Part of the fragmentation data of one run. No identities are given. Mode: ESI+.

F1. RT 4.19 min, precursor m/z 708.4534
{"masses": [113.0693, 118.0870, 148.0620, 175.1225, 201.1072, 205.1186, 219.1123, 220.1154, 299.1533, 320.1543, 337.2570, 413.2752, 457.2509, 484.3101, 514.3187, 675.8457, 706.4414, 708.4548],
 "heights": [2.9, 2.7, 6.4, 11.7, 4.4, 4.5, 63.9, 7.4, 2.6, 2.7, 5.1, 2.3, 2.1, 2.5, 2.8, 2.5, 8.2, 100.0]}

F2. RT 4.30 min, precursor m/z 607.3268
{"masses": [152.0740, 168.0772, 181.0489, 198.0782, 214.0851, 220.0592, 319.2436, 337.2539, 338.2602, 413.2689, 534.3181, 535.3221, 552.3346, 553.3314, 590.2817, 592.3232, 604.3616, 605.3701],
 "heights": [14.6, 20.0, 8.4, 100.0, 18.6, 24.1, 9.5, 30.9, 10.5, 25.0, 21.4, 9.8, 37.6, 15.6, 9.3, 8.8, 29.6, 12.7]}

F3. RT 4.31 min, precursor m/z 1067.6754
{"masses": [152.0719, 198.0785, 199.0810, 337.2555, 338.2585, 355.2663, 426.3015, 444.3123, 445.3178, 506.3253, 534.3212, 535.3262, 552.3324, 553.3357, 554.3380, 570.3427, 571.3464, 588.3563],
 "heights": [5.1, 33.6, 4.2, 12.8, 2.2, 6.6, 4.3, 20.4, 4.6, 2.7, 21.9, 8.2, 100.0, 35.8, 7.2, 8.7, 3.2, 3.7]}

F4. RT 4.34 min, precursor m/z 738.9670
{"masses": [90.0560, 156.0793, 200.0701, 337.2584, 338.2680, 355.2661, 426.3026, 427.3104, 444.3116, 445.3237, 446.3220, 502.3145, 503.3196, 504.3194, 518.2781, 519.2812, 536.2936, 737.4131],
 "heights": [7.5, 4.4, 17.1, 10.5, 4.6, 4.6, 25.2, 4.9, 41.4, 12.9, 4.2, 100.0, 33.3, 7.0, 32.9, 6.4, 16.0, 18.4]}

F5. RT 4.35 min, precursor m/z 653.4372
{"masses": [84.0784, 120.0670, 129.1044, 147.1144, 149.1351, 255.1366, 263.1658, 319.2465, 337.2575, 501.3699, 502.3746, 509.3433, 518.2756, 519.3741, 524.2979, 527.3461, 537.3871, 617.4230],
 "heights": [39.7, 20.7, 12.2, 24.7, 10.2, 11.2, 16.5, 18.2, 30.7, 100.0, 23.1, 35.0, 11.0, 11.4, 27.3, 25.8, 23.7, 20.3]}

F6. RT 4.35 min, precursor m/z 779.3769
{"masses": [156.0800, 160.0644, 254.0510, 271.0763, 300.0563, 319.2484, 326.0728, 337.2558, 338.2578, 343.0621, 343.0982, 389.1019, 390.1056, 424.2836, 442.2958, 725.3353, 726.3544, 743.3566],
 "heights": [12.9, 17.2, 37.1, 13.0, 16.8, 19.3, 14.9, 38.5, 11.2, 28.1, 50.2, 100.0, 24.2, 14.4, 24.1, 11.6, 16.8, 14.3]}

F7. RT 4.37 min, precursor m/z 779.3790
{"masses": [228.0973, 254.0506, 326.0705, 337.2562, 343.0676, 343.0974, 389.1047, 390.1049, 391.1055, 442.2949, 443.3022, 528.3461, 600.3603, 679.3074, 725.3450, 743.3618, 744.3665, 745.3455],
 "heights": [17.3, 17.2, 14.1, 28.3, 17.0, 34.0, 100.0, 29.4, 10.1, 36.5, 15.5, 11.3, 18.3, 12.7, 16.6, 28.5, 11.7, 11.1]}

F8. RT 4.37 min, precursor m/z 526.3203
{"masses": [84.0824, 104.0530, 104.9936, 130.0881, 133.0342, 150.0581, 151.0584, 156.0787, 216.1861, 303.1250, 303.2366, 323.2466, 460.2537, 472.2914, 487.3493, 518.2820, 523.2792, 524.2935],
 "heights": [4.2, 13.5, 5.1, 4.2, 15.6, 28.3, 6.5, 5.3, 5.4, 4.0, 3.9, 7.2, 4.9, 5.4, 5.2, 5.8, 3.9, 100.0]}

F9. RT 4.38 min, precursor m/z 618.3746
{"masses": [110.0711, 156.0785, 157.0796, 351.9646, 393.9717, 413.9765, 455.9897, 475.9944, 477.9903, 510.3347, 511.3366, 528.3431, 529.3469, 530.3527, 540.0049, 541.0123, 558.0200, 618.3746],
 "heights": [45.2, 100.0, 6.4, 5.0, 13.8, 8.1, 10.1, 11.5, 25.9, 22.5, 9.0, 42.6, 11.5, 5.2, 36.7, 6.0, 15.8, 26.1]}

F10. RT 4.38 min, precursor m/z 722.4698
{"masses": [84.0788, 93.0671, 113.0879, 151.1123, 175.1201, 176.1221, 201.0988, 211.1407, 219.1107, 220.1151, 234.1066, 256.1353, 314.0961, 524.2930, 536.2908, 704.4642, 720.4572, 722.4693],
 "heights": [2.5, 2.3, 2.3, 2.2, 16.5, 4.3, 2.6, 3.1, 66.1, 5.4, 2.8, 2.3, 2.4, 3.7, 2.6, 2.6, 3.0, 100.0]}

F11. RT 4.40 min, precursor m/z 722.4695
{"masses": [130.1004, 132.1018, 175.1208, 176.1270, 201.1011, 203.1050, 219.1117, 220.1159, 310.1719, 550.3215, 688.4071, 722.4733],
 "heights": [2.4, 2.6, 18.5, 2.0, 3.4, 2.1, 97.8, 8.0, 2.1, 3.3, 2.0, 100.0]}

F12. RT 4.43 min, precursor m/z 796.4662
{"masses": [159.0790, 175.1200, 176.1040, 198.0828, 205.1158, 219.1114, 220.1117, 319.2388, 326.0798, 337.2576, 495.3208, 496.3250, 513.3389, 541.3525, 559.3698, 683.3119, 793.4503, 796.4631],
 "heights": [25.6, 20.3, 17.3, 9.0, 14.2, 100.0, 12.9, 12.4, 9.0, 34.8, 35.2, 19.8, 40.0, 11.8, 11.3, 8.7, 10.5, 37.1]}

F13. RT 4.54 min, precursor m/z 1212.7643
{"masses": [582.3536, 600.3681, 617.3770, 618.3767, 619.3801, 620.3838],
 "heights": [2.0, 2.0, 100.0, 89.3, 27.0, 6.0]}

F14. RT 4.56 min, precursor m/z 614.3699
{"masses": [110.0706, 156.0780, 159.0778, 182.0946, 227.1031, 228.1008, 229.1029, 337.2574, 495.3240, 513.3342, 541.3654, 559.3734, 564.3441, 582.3553, 583.3574, 597.3212, 600.3632, 601.3683],
 "heights": [5.2, 7.7, 3.9, 43.0, 6.0, 100.0, 5.3, 6.3, 5.5, 6.7, 4.4, 5.4, 4.7, 56.5, 9.4, 6.8, 35.3, 7.0]}

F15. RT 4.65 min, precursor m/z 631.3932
{"masses": [116.0717, 196.0957, 241.0892, 241.1187, 465.2817, 513.3678, 514.3694, 515.3712, 585.3608, 586.3660, 611.3433, 613.3812, 614.3840, 629.3757, 631.3928],
 "heights": [0.5, 0.6, 0.6, 0.6, 0.6, 14.4, 4.9, 1.0, 1.0, 0.7, 0.6, 0.5, 0.5, 10.2, 100.0]}

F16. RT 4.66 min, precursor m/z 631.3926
{"masses": [84.0795, 495.3588, 513.3674, 514.3721, 573.3986, 585.3574, 601.3239, 611.3430, 613.3988, 629.3751, 631.3923],
 "heights": [0.8, 0.5, 13.7, 5.1, 0.5, 1.3, 0.6, 1.0, 1.4, 5.0, 100.0]}

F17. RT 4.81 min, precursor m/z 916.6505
{"masses": [118.0864, 319.2432, 337.2560, 338.2594, 355.2643, 373.2771, 426.3387, 454.3338, 455.3367, 472.3434, 473.3469, 474.3520, 490.3538, 491.3553],
 "heights": [17.4, 3.4, 11.2, 3.4, 10.9, 3.5, 4.7, 28.3, 9.7, 100.0, 33.2, 5.0, 7.1, 2.1]}

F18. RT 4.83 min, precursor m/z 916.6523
{"masses": [118.0863, 319.2492, 337.2556, 338.2555, 355.2657, 426.3381, 454.3325, 455.3339, 472.3436, 473.3466, 474.3469, 490.3553, 491.3583, 508.3618],
 "heights": [13.2, 2.3, 12.8, 3.1, 10.9, 3.8, 25.9, 7.5, 100.0, 28.3, 4.6, 7.7, 2.8, 3.6]}

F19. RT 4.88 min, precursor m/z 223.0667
{"masses": [129.1001, 150.8761, 163.0318, 169.0331, 176.9852, 177.1260, 179.0023, 191.0018, 192.0029, 192.9785, 193.0017, 193.9769, 194.9979, 207.0353, 208.0335, 209.0138, 210.0100, 213.0092],
 "heights": [7.7, 6.8, 7.2, 11.8, 8.1, 7.5, 9.7, 45.5, 17.2, 15.2, 18.1, 7.0, 7.0, 92.8, 20.8, 100.0, 8.6, 12.7]}

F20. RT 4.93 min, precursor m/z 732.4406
{"masses": [84.0426, 143.0944, 147.0755, 156.0798, 169.0955, 193.0421, 271.0898, 510.3343, 512.3358, 528.3416, 542.3174, 546.3529, 547.3641, 560.3311, 598.3102, 661.4115, 662.3952, 663.4012],
 "heights": [7.2, 6.8, 15.6, 37.4, 7.3, 7.5, 6.8, 39.5, 6.8, 21.5, 8.4, 100.0, 21.5, 15.2, 10.3, 7.2, 20.5, 10.1]}

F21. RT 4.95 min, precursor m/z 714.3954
{"masses": [115.0876, 120.0827, 133.0599, 141.0650, 159.0783, 159.1143, 166.0873, 167.0923, 182.0830, 187.1121, 205.1217, 248.1378, 337.2558, 502.3311, 503.3353, 520.3424, 521.3451, 560.3777],
 "heights": [16.1, 16.3, 38.4, 23.7, 30.7, 17.5, 100.0, 17.7, 17.0, 16.6, 46.3, 14.4, 90.6, 31.2, 23.3, 22.8, 21.3, 12.5]}

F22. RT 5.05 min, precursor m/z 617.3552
{"masses": [182.0597, 188.0731, 205.0979, 210.0563, 227.0831, 228.0918, 393.9748, 413.2712, 413.9734, 414.2765, 455.9922, 475.9919, 477.9886, 540.0094, 558.0168, 599.3400, 615.3380, 617.3548],
 "heights": [1.6, 2.7, 2.3, 1.9, 13.8, 1.2, 2.0, 2.6, 1.0, 1.0, 1.0, 2.3, 3.7, 6.3, 3.2, 1.7, 5.3, 100.0]}

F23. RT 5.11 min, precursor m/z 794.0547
{"masses": [86.0970, 132.1025, 337.2528, 355.2661, 440.3535, 468.3485, 469.3542, 470.3496, 486.3597, 487.3637, 488.3639, 504.3658, 505.3659, 544.3616, 545.3668, 546.3644],
 "heights": [3.3, 11.1, 7.1, 3.3, 2.7, 13.1, 6.6, 2.3, 44.9, 19.0, 3.1, 5.1, 2.3, 100.0, 26.9, 5.8]}

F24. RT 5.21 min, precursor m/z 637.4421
{"masses": [84.0792, 109.1053, 177.1273, 191.1104, 199.1513, 247.1686, 319.2483, 338.2584, 509.3355, 513.3428, 527.3481, 594.3135, 600.3275, 601.3287, 601.4166, 602.3384, 602.4280, 612.3066],
 "heights": [25.9, 7.7, 5.5, 5.1, 9.3, 27.7, 11.4, 5.8, 8.1, 7.1, 5.1, 12.5, 100.0, 43.8, 13.1, 16.8, 13.1, 5.6]}

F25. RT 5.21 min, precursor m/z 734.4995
{"masses": [120.0792, 166.0883, 198.0827, 319.2499, 337.2519, 338.2587, 355.2649, 467.3280, 468.3302, 469.3420, 487.3541, 488.3665, 502.3342, 503.3336, 520.3431, 521.3491, 522.3519, 538.3527],
 "heights": [8.3, 64.2, 6.1, 6.2, 19.3, 6.8, 12.3, 6.5, 4.9, 7.7, 15.3, 6.4, 31.4, 10.4, 100.0, 33.3, 6.0, 8.3]}

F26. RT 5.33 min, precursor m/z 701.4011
{"masses": [120.0682, 120.0802, 128.0636, 162.1398, 166.0893, 167.0926, 174.1318, 175.1166, 199.1502, 241.1607, 257.1003, 319.2485, 337.2534, 355.2688, 474.3215, 520.3366, 579.3546, 639.3286],
 "heights": [45.5, 38.7, 9.9, 17.7, 100.0, 27.8, 13.8, 10.4, 14.3, 10.4, 14.6, 27.0, 29.3, 12.2, 26.0, 21.6, 13.0, 17.1]}

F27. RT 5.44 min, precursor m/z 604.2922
{"masses": [196.0566, 214.0697, 216.0372, 253.1281, 255.1780, 411.2549, 412.2571, 413.2681, 431.2814, 483.2130, 486.2624, 487.2770, 488.2750, 496.3083, 514.3158, 515.3124, 588.3096, 604.2931],
 "heights": [10.5, 8.2, 10.2, 7.1, 5.9, 7.7, 11.1, 10.9, 6.8, 6.1, 25.0, 8.9, 11.6, 8.4, 6.4, 14.6, 10.5, 100.0]}

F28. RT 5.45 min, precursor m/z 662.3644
{"masses": [182.0943, 198.0797, 224.0959, 227.1026, 228.1008, 229.0988, 271.0931, 272.0888, 273.0973, 337.2556, 355.2668, 486.3588, 583.3497, 599.3624, 600.3644, 659.3876, 660.3871, 662.3696],
 "heights": [26.7, 10.6, 6.7, 28.7, 100.0, 8.7, 28.4, 37.8, 15.0, 16.2, 7.7, 7.2, 7.2, 12.6, 13.5, 20.9, 23.9, 20.7]}

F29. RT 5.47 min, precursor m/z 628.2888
{"masses": [87.9732, 159.0777, 191.9723, 238.0128, 335.2403, 354.2506, 379.2222, 464.0331, 470.2321, 478.2934, 523.8680, 530.2834, 543.0262, 582.2488, 583.2495, 625.0314, 626.2690, 628.2901],
 "heights": [2.4, 3.4, 3.5, 3.4, 2.2, 2.0, 1.9, 1.8, 2.4, 1.7, 1.7, 1.7, 3.0, 27.2, 7.8, 2.4, 3.3, 100.0]}

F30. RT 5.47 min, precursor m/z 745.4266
{"masses": [132.1020, 148.0446, 152.0706, 177.1398, 181.0519, 198.0789, 199.0793, 227.1447, 319.2462, 337.2527, 338.2604, 487.3549, 534.3286, 552.3247, 553.3397, 628.2913, 629.2910, 630.2882],
 "heights": [11.9, 15.4, 36.1, 7.8, 22.8, 100.0, 13.0, 8.6, 17.4, 24.6, 10.4, 7.8, 16.1, 17.5, 12.5, 58.1, 14.8, 9.4]}

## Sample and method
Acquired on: maXis
Run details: run type: standard; method: maXis Q-ToF LC-MS/MS; material: synthetic conjugated bile acid mixture (bile acids CA, CDCA, DCA, HDCA, UDCA, muricholic acids with amino acids)
Dataset: Synthetic Conjugated Bile Acid Mixtures qtof
Tags: bile acids, synthesis, standards
MassIVE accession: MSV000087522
